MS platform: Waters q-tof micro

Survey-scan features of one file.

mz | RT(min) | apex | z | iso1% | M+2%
926.731 | 7.50 | 4.7e3 | - | - | -
911.781 | 7.50 | 3.8e3 | - | - | -
908.771 | 7.50 | 1.6e3 | - | - | -
824.694 | 7.50 | 1.4e3 | 1 | 43 | -
987.815 | 7.50 | 5.4e3 | - | - | -
886.770 | 7.50 | 2.5e3 | - | - | -
899.783 | 7.50 | 2.1e3 | - | - | -
1058.854 | 7.51 | 4.5e3 | 1 | 64 | 34
978.771 | 7.51 | 3.3e3 | - | - | -
708.512 | 7.51 | 1.4e3 | - | - | -
944.712 | 7.51 | 1.4e3 | - | - | -
709.530 | 7.51 | 3.1e3 | 1 | 40 | -
338.342 | 7.51 | 3.9e3 | - | - | -
811.674 | 7.51 | 2.1e3 | - | - | -
964.818 | 7.51 | 1.4e3 | 1 | 43 | -
844.740 | 7.52 | 1.0e4 | - | - | -
688.604 | 7.52 | 3.8e3 | 1 | 50 | 13
914.783 | 7.52 | 1.4e3 | - | - | -
875.711 | 7.52 | 5.6e3 | 1 | 57 | 21
849.697 | 7.52 | 5.5e3 | 1 | 59 | -
977.758 | 7.52 | 4.8e3 | - | - | -
693.557 | 7.52 | 4.6e3 | - | - | -
806.723 | 7.52 | 4.3e3 | 1 | 64 | -
899.798 | 7.52 | 1.8e3 | 1 | 48 | -
786.669 | 7.52 | 1.7e3 | - | - | -
873.780 | 7.52 | 1.6e3 | - | - | -
577.509 | 7.52 | 1.5e3 | - | - | -
801.637 | 7.52 | 1.5e3 | 1 | 52 | -
694.562 | 7.52 | 3.6e3 | 1 | 14 | -
950.805 | 7.52 | 2.0e3 | - | - | -
780.709 | 7.53 | 6.2e3 | 1 | 54 | 21
953.750 | 7.53 | 2.1e3 | - | - | -
873.765 | 7.53 | 1.9e3 | 1 | 34 | -
834.748 | 7.53 | 1.5e3 | - | - | -
927.741 | 7.53 | 4.3e3 | 1 | 70 | -
785.664 | 7.53 | 2.8e3 | - | - | -
866.669 | 7.53 | 1.4e3 | - | - | -
846.734 | 7.53 | 6.1e3 | - | - | -
888.776 | 7.53 | 3.1e3 | 1 | 61 | -
911.793 | 7.53 | 2.4e3 | - | - | -
1035.881 | 7.53 | 2.1e3 | - | - | -
901.726 | 7.54 | 4.6e3 | - | - | -
759.648 | 7.54 | 1.5e3 | - | - | -
790.552 | 7.54 | 1.4e3 | 1 | 45 | -
1032.838 | 7.54 | 9.8e3 | 1 | 73 | -
754.691 | 7.54 | 3.7e3 | 1 | 46 | -
1004.799 | 7.54 | 2.5e3 | - | - | -
703.617 | 7.55 | 1.5e3 | 1 | 46 | -
1034.852 | 7.55 | 1.0e4 | 1 | 57 | 19
832.737 | 7.55 | 4.1e3 | 1 | 53 | -
985.834 | 7.55 | 2.5e3 | - | - | -
383.351 | 7.55 | 3.3e3 | - | - | -
979.794 | 7.55 | 1.9e3 | - | - | -
985.814 | 7.55 | 1.6e3 | 1 | 60 | -
1005.801 | 7.55 | 1.5e3 | - | - | -
996.799 | 7.55 | 1.4e3 | 1 | 57 | -
149.024 | 7.56 | 5.4e3 | - | - | -
698.664 | 7.56 | 2.0e3 | 1 | 46 | -
849.708 | 7.56 | 1.4e3 | - | - | -
953.760 | 7.56 | 1.4e3 | - | - | -
792.704 | 7.57 | 1.6e3 | 1 | 74 | -
998.818 | 7.57 | 4.8e3 | - | - | -
226.952 | 7.57 | 2.6e3 | - | - | -
386.378 | 7.58 | 3.7e3 | 1 | 38 | -
159.118 | 7.58 | 1.4e3 | - | - | -
299.273 | 7.58 | 2.9e3 | 1 | 20 | -
230.196 | 7.58 | 1.5e3 | - | - | -
105.070 | 7.58 | 1.4e3 | - | - | -
229.196 | 7.59 | 9.9e3 | - | - | -
109.102 | 7.59 | 7.5e3 | - | - | -
193.196 | 7.59 | 6.1e3 | 1 | 18 | -
261.258 | 7.59 | 3.8e3 | - | - | -
607.486 | 7.59 | 3.1e3 | - | - | -
221.226 | 7.59 | 2.2e3 | - | - | -
737.695 | 7.59 | 2.2e3 | - | - | -
241.196 | 7.59 | 1.8e3 | - | - | -
301.288 | 7.59 | 1.8e3 | - | - | -
215.180 | 7.59 | 1.2e4 | - | - | -
273.258 | 7.59 | 1.1e4 | 1 | 19 | -
247.242 | 7.59 | 1.0e4 | 1 | 20 | -
217.195 | 7.59 | 9.7e3 | 1 | 18 | -
163.148 | 7.59 | 9.3e3 | 1 | 11 | -
205.195 | 7.59 | 8.3e3 | 1 | 18 | -
369.663 | 7.59 | 7.3e3 | - | - | -
121.101 | 7.59 | 6.3e3 | 1 | 11 | -
201.165 | 7.59 | 6.2e3 | 1 | 15 | -
95.086 | 7.59 | 5.9e3 | 1 | 8 | -
179.180 | 7.59 | 5.8e3 | 1 | 19 | -
313.290 | 7.59 | 5.4e3 | 1 | 22 | -
245.226 | 7.59 | 5.3e3 | 1 | 17 | -
123.117 | 7.59 | 5.3e3 | 1 | 13 | -
165.164 | 7.59 | 4.8e3 | 1 | 17 | -
285.258 | 7.59 | 4.3e3 | 1 | 33 | -
137.133 | 7.59 | 4.1e3 | 1 | 9 | -
369.561 | 7.59 | 3.7e3 | - | - | -
151.149 | 7.59 | 3.6e3 | - | - | -
133.102 | 7.59 | 3.6e3 | 1 | 16 | -
81.070 | 7.59 | 3.5e3 | - | - | -
207.211 | 7.59 | 3.4e3 | - | - | -
111.117 | 7.59 | 3.3e3 | - | - | -
